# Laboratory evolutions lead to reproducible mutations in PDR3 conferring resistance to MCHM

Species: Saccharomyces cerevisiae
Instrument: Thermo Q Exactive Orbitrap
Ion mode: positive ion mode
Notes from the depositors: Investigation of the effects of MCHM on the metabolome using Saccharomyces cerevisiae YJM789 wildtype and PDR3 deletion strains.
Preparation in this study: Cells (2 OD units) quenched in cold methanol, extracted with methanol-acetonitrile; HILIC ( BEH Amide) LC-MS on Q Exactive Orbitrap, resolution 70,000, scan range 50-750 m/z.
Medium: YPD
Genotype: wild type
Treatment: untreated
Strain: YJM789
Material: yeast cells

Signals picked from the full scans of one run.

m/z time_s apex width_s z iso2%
209.637 160 6.9e5 8 - -
361.701 160 6.1e5 4 - -
266.148 160 5.9e5 6 - -
169.090 160 5.7e5 3 - -
209.619 160 5.5e5 7 - -
278.676 160 4.4e5 3 - -
364.652 160 4.3e5 3 - -
180.598 160 3.6e5 4 - -
496.747 160 3.0e5 4 - -
235.142 160 2.9e5 4 - -
210.609 160 2.8e5 4 - -
207.111 160 2.7e5 6 - -
172.619 160 2.6e5 3 - -
113.518 160 2.3e5 12 - -
208.635 160 2.2e5 6 - -
223.640 160 1.9e5 8 - -
217.598 160 1.8e5 3 - -
188.116 161 2.5e6 9 2 -
363.711 161 1.6e6 5 2 -
379.694 161 1.4e6 4 2 -
146.081 161 1.4e6 13 - -
271.104 161 1.4e6 4 - -
347.229 161 1.2e6 6 - -
192.598 161 1.1e6 4 - -
252.637 161 7.5e5 6 - -
202.119 161 6.5e5 12 - -
375.224 161 6.0e5 8 - -
655.378 161 5.7e5 3 - -
188.121 161 5.6e5 9 - -
177.102 161 5.2e5 3 - -
306.677 161 4.7e5 3 - -
61.042 161 4.6e5 10 - -
374.240 161 4.6e5 8 - -
199.624 161 4.2e5 6 - -
259.645 161 3.4e5 5 - -
384.188 161 3.2e5 5 - -
375.236 161 3.0e5 10 - -
216.632 161 2.9e5 4 - -
229.634 161 2.5e5 3 - -
222.614 162 1.7e6 4 - -
